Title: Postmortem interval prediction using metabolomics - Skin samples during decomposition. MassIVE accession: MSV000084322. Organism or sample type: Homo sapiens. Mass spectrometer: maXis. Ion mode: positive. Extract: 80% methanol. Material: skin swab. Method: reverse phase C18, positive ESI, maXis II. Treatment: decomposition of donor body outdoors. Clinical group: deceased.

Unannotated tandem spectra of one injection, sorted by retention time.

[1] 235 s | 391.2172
No.	Product m/z	Height
1	111.0703	8
2	127.1089	8
3	158.0869	11
4	165.0609	8
5	175.0933	9
6	184.1116	8
7	189.1041	13
8	190.9873	8
9	203.1241	8
10	211.0885	8
11	213.1044	18
12	217.1425	24
13	229.1358	12
14	231.1238	22
15	245.1401	34
16	246.0329	8
17	247.0705	8
18	291.1247	9
19	325.1117	8
20	355.1912	17
21	355.2202	38
22	356.2321	11
23	371.1765	10
24	373.1683	9
25	373.2218	100
26	374.2260	29
27	389.1761	25
28	389.1989	29

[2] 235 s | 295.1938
No.	Product m/z	Height
1	95.0859	57
2	105.0760	39
3	110.0262	37
4	126.0579	43
5	181.1213	39
6	183.0551	40
7	183.1401	58
8	189.1255	38
9	197.1198	56
10	200.0836	38
11	209.0997	49
12	209.1241	69
13	217.1295	47
14	237.2052	51
15	257.0776	45
16	259.1995	37
17	260.1849	66
18	265.2175	40
19	267.0925	48
20	275.2012	55
21	276.1744	100
22	277.0430	43
23	277.2073	61
24	279.1658	68
25	279.2329	78
26	280.2011	43
27	293.1725	61
28	293.2025	69

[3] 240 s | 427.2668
No.	Product m/z	Height
1	95.0524	7
2	95.0877	6
3	129.0544	7
4	133.0683	6
5	154.0617	8
6	179.1055	7
7	207.1353	6
8	213.0313	5
9	215.0959	6
10	215.1205	10
11	216.1302	5
12	233.0827	5
13	237.1236	5
14	254.1215	8
15	261.1088	6
16	262.1237	6
17	267.0471	5
18	267.1249	5
19	277.0350	6
20	277.1412	5
21	287.1613	6
22	324.0732	5
23	324.1393	11
24	342.1548	6
25	409.2622	7
26	411.2363	5
27	425.2511	28
28	427.2663	100

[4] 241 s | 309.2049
No.	Product m/z	Height
1	95.0851	6
2	99.0412	5
3	109.0983	8
4	149.0638	6
5	149.1343	5
6	151.1123	6
7	163.1128	5
8	168.1191	6
9	171.0998	6
10	174.0795	6
11	175.1212	5
12	189.1145	17
13	226.0329	6
14	235.1076	5
15	247.2095	5
16	269.1317	6
17	273.1610	6
18	274.1947	5
19	275.1531	7
20	275.1965	11
21	290.2196	6
22	291.1992	18
23	292.2007	8
24	293.1352	9
25	293.1754	7
26	293.1970	11
27	307.1871	26
28	309.2022	100

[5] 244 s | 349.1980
No.	Product m/z	Height
1	95.0445	1
2	162.0600	1
3	171.0966	2
4	173.1372	2
5	175.0748	1
6	175.1205	2
7	194.1367	2
8	199.0134	1
9	205.1124	2
10	207.1020	2
11	210.9803	2
12	225.0429	1
13	227.1438	2
14	237.1063	2
15	239.1293	2
16	245.0558	2
17	245.1303	2
18	251.0071	2
19	251.1201	3
20	267.1016	1
21	291.1417	1
22	293.2175	3
23	303.1251	2
24	303.1521	2
25	327.1449	2
26	333.1916	3
27	347.1850	3
28	349.1972	100

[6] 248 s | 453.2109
No.	Product m/z	Height
1	101.1010	5
2	123.0716	5
3	125.1009	6
4	129.0505	6
5	159.0662	5
6	163.0715	10
7	167.1102	5
8	173.0750	4
9	191.1081	5
10	209.0593	8
11	229.1218	6
12	251.1251	9
13	259.1296	5
14	265.1509	8
15	273.1330	6
16	283.1529	5
17	287.1427	6
18	291.1240	5
19	309.1720	11
20	313.0970	6
21	335.1872	7
22	427.2289	6
23	433.2066	11
24	433.2582	6
25	451.1093	8
26	451.1514	6
27	451.2665	50
28	453.2081	100

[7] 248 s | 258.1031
No.	Product m/z	Height
1	81.0766	37
2	89.0654	21
3	96.0944	21
4	105.0353	42
5	109.0976	34
6	118.0966	31
7	124.0377	37
8	125.0587	37
9	143.0741	20
10	160.9792	14
11	163.0766	52
12	163.1395	24
13	164.0833	54
14	165.0824	30
15	173.1179	29
16	175.1472	34
17	220.0799	42
18	239.1326	40
19	239.1681	46
20	240.1297	100
21	240.1649	6

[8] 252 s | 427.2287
No.	Product m/z	Height
1	139.0780	8
2	139.1170	7
3	147.1031	7
4	168.1016	5
5	171.1067	9
6	183.1442	6
7	185.0622	8
8	195.0570	5
9	205.0899	7
10	211.0988	8
11	213.1584	6
12	223.1324	6
13	227.1488	7
14	233.0806	11
15	235.1714	5
16	239.0668	5
17	249.1150	6
18	263.1576	5
19	265.1246	5
20	275.1964	6
21	284.2638	6
22	305.1807	6
23	323.1558	5
24	351.1794	6
25	367.1616	6
26	379.2202	8
27	410.2322	7
28	425.2330	100

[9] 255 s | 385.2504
No.	Product m/z	Height
1	153.0905	24
2	160.0886	23
3	167.1028	21
4	169.0828	23
5	196.1027	23
6	199.0915	26
7	219.0923	21
8	249.0558	22
9	253.1200	43
10	261.0814	20
11	261.1891	20
12	263.1587	24
13	269.1108	21
14	321.1761	20
15	325.1805	24
16	337.1670	23
17	349.1776	27
18	349.2025	23
19	359.2040	22
20	366.2310	24
21	367.2310	39
22	367.3121	24
23	368.1221	21
24	368.2715	21
25	383.1193	51
26	383.1693	27
27	383.2015	100
28	383.2498	54

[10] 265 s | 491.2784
No.	Product m/z	Height
1	111.0420	16
2	125.0986	17
3	129.0542	40
4	147.0647	39
5	183.1057	15
6	201.1129	100
7	202.1216	13
8	219.1198	26
9	227.1127	11
10	227.1369	12
11	261.1063	21
12	281.1363	12
13	283.1665	10
14	291.1840	17
15	311.1525	18
16	329.1668	61
17	347.1744	13
18	348.1521	10
19	401.2175	73
20	402.2080	16
21	402.2307	22
22	419.2317	28
23	420.2412	10
24	471.2660	12
25	472.2739	11
26	473.2583	16
27	489.1804	15
28	489.2604	28

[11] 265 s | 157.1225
No.	Product m/z	Height
1	93.0808	21
2	102.0726	33
3	133.9793	24
4	138.1022	13
5	139.1151	24
6	140.1212	16
7	157.1249	100

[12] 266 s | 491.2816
No.	Product m/z	Height
1	181.0575	20
2	191.1051	21
3	201.1057	43
4	227.1270	100
5	233.0123	21
6	239.1235	20
7	245.1369	25
8	261.1071	23
9	268.0726	20
10	283.1537	55
11	285.1108	32
12	293.1037	20
13	309.1087	20
14	315.3098	21
15	329.1563	39
16	330.1652	23
17	337.1127	28
18	347.1760	21
19	351.1744	20
20	400.1553	23
21	401.2197	65
22	453.2240	32
23	454.2336	23
24	471.2585	55
25	472.2038	21
26	475.2839	26
27	489.2655	27
28	489.3129	42

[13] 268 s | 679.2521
No.	Product m/z	Height
1	267.1393	5
2	319.0948	5
3	335.1755	5
4	337.1070	66
5	338.0676	5
6	338.1068	19
7	349.1986	14
8	351.2164	53
9	352.2149	24
10	353.2350	23
11	363.2139	7
12	365.0049	4
13	365.1363	100
14	365.1964	9
15	366.1425	37
16	367.0987	8
17	367.1396	6
18	367.1897	7
19	677.3839	5

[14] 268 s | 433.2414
No.	Product m/z	Height
1	147.1127	10
2	175.0631	11
3	177.0460	8
4	189.1102	15
5	195.0983	12
6	202.1055	10
7	209.1160	15
8	212.1028	15
9	225.1151	12
10	227.1330	15
11	233.0849	22
12	245.1203	13
13	245.1398	17
14	257.0781	9
15	262.0702	11
16	297.2461	9
17	302.1099	8
18	315.1660	9
19	357.1602	10
20	381.2480	15
21	404.2239	10
22	415.1894	11
23	415.2336	25
24	416.2469	13
25	428.2144	9
26	431.2270	14
27	431.2978	15
28	433.2361	100

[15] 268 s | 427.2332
No.	Product m/z	Height
1	153.0605	24
2	155.1094	24
3	157.1188	25
4	159.0719	23
5	159.1155	23
6	167.0993	45
7	171.0831	22
8	171.1013	23
9	185.1293	23
10	202.0944	25
11	227.1075	30
12	233.0796	23
13	247.1285	30
14	257.1050	27
15	291.2398	27
16	296.1528	24
17	302.1019	28
18	357.1524	24
19	387.2027	29
20	391.2444	25
21	403.0530	26
22	408.2352	25
23	409.2455	24
24	411.2107	32
25	411.2469	32
26	425.1629	58
27	425.2480	100
28	427.2304	86

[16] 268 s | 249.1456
No.	Product m/z	Height
1	81.0679	12
2	85.0102	11
3	98.1101	7
4	121.0934	10
5	149.1490	5
6	159.0710	8
7	159.1114	3
8	193.1196	7
9	244.9738	8
10	249.1484	100

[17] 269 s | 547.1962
No.	Product m/z	Height
1	233.0815	18
2	261.1119	4
3	307.1501	5
4	337.1040	100
5	338.0651	5
6	338.1085	23
7	339.1129	4
8	391.1648	4
9	531.2905	4

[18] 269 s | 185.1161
No.	Product m/z	Height
1	109.0700	8
2	111.0919	15
3	142.9615	12
4	148.1207	14
5	167.1366	3
6	185.1133	100

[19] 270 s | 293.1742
No.	Product m/z	Height
1	91.0526	44
2	93.0656	56
3	97.0671	38
4	107.0812	79
5	125.0873	46
6	127.0603	46
7	151.0757	80
8	163.1086	68
9	175.2146	40
10	177.0874	47
11	179.1499	49
12	183.0975	100
13	184.0884	52
14	185.0507	42
15	191.1450	38
16	195.0528	49
17	203.1101	38
18	219.1357	39
19	247.2183	53
20	249.0505	47
21	259.1436	40
22	274.1047	51
23	275.1867	60
24	276.1894	62
25	277.2155	86
26	287.1333	42
27	291.1577	99
28	291.1913	78

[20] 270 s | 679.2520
No.	Product m/z	Height
1	335.1804	8
2	337.1060	54
3	338.1042	15
4	340.1326	5
5	349.1871	9
6	351.1938	19
7	351.2191	15
8	353.2319	6
9	363.1752	7
10	365.1345	100
11	365.2010	4
12	365.2276	4
13	366.1380	36
14	367.1758	4
15	677.3605	5

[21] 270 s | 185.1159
No.	Product m/z	Height
1	83.0870	10
2	158.1200	12
3	167.0707	14
4	181.9103	12
5	185.1121	100

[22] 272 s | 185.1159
No.	Product m/z	Height
1	85.0279	22
2	163.1070	16
3	167.0898	8
4	169.0882	12
5	185.1140	100

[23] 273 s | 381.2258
No.	Product m/z	Height
1	89.0567	7
2	98.0627	7
3	107.0846	6
4	133.0827	7
5	143.0966	8
6	151.1151	6
7	153.0531	6
8	161.1229	6
9	163.1077	9
10	167.0369	7
11	173.0858	6
12	181.1166	7
13	193.1207	9
14	229.0370	6
15	265.1265	7
16	275.1688	8
17	292.1774	6
18	319.2025	6
19	331.2173	7
20	333.1435	11
21	335.2152	24
22	337.2148	7
23	361.2351	6
24	363.2064	17
25	365.2189	9
26	379.1555	8
27	379.2155	34
28	381.2262	100

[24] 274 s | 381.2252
No.	Product m/z	Height
1	99.0458	10
2	123.0767	9
3	139.0757	13
4	149.0721	10
5	159.0809	10
6	167.1026	11
7	173.0719	10
8	177.1368	9
9	204.9198	10
10	207.1244	8
11	209.1184	9
12	235.0904	8
13	249.1602	11
14	253.0431	14
15	261.1460	12
16	266.1122	8
17	267.1510	11
18	292.1898	8
19	309.7149	8
20	331.2174	10
21	335.2170	8
22	336.2281	9
23	361.1975	14
24	363.2460	20
25	365.2498	14
26	379.1727	24
27	379.2115	10
28	381.2211	100

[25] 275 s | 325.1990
No.	Product m/z	Height
1	82.0757	76
2	107.0441	63
3	109.0662	77
4	115.0841	75
5	127.0775	56
6	137.1309	100
7	147.0807	67
8	159.9762	88
9	163.0588	75
10	163.1074	78
11	164.1409	61
12	167.0684	76
13	183.1223	73
14	195.1344	76
15	203.0619	88
16	205.1963	87
17	209.0913	62
18	231.1701	57
19	247.2039	68
20	259.1752	61
21	259.2119	58
22	264.1946	66
23	289.1463	78
24	291.1734	87
25	307.1883	78
26	309.1758	63
27	323.1651	100
28	323.1938	76

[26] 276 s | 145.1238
No.	Product m/z	Height
1	89.0549	13
2	110.0927	12
3	121.9688	18
4	122.0235	16
5	126.1027	17
6	127.0724	11
7	145.1252	100

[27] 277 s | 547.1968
No.	Product m/z	Height
1	97.0826	4
2	165.0524	5
3	227.0635	4
4	227.1188	4
5	233.0523	7
6	233.0796	17
7	245.1296	4
8	324.0913	5
9	335.1937	7
10	337.1031	100
11	337.2359	5
12	338.1108	26
13	341.1048	4
14	415.2419	7
15	416.2178	6
16	528.2961	7
17	533.9964	5
18	545.2178	6
19	545.2450	5
20	545.3291	9

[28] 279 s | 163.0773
No.	Product m/z	Height
1	101.0991	13
2	105.0356	81
3	123.1038	15
4	163.0734	100

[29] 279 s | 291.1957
No.	Product m/z	Height
1	105.0358	31
2	111.0721	29
3	119.0828	47
4	143.0865	31
5	145.0820	35
6	149.0503	29
7	157.1046	23
8	167.1014	48
9	169.1531	28
10	173.1300	30
11	175.0835	28
12	175.1046	30
13	177.1352	25
14	185.1378	41
15	189.0898	27
16	201.1290	31
17	207.1451	30
18	213.9805	38
19	235.1205	25
20	241.1084	38
21	255.0934	24
22	261.0859	33
23	273.0946	25
24	273.1253	27
25	273.1693	73
26	273.1872	68
27	275.2034	100
28	291.1998	92

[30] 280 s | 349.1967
No.	Product m/z	Height
1	95.0914	52
2	99.0838	36
3	149.0552	41
4	151.0952	32
5	163.0623	30
6	163.1109	44
7	165.0411	30
8	193.1331	47
9	203.0502	45
10	205.1583	49
11	206.1153	35
12	241.1110	35
13	245.0710	30
14	247.0773	32
15	259.1310	56
16	275.2054	39
17	277.2126	38
18	291.1612	35
19	291.2023	40
20	314.2051	34
21	330.1336	67
22	331.1815	48
23	333.3096	32
24	339.0338	34
25	339.1567	38
26	347.1428	51
27	347.1789	100
28	347.2093	99
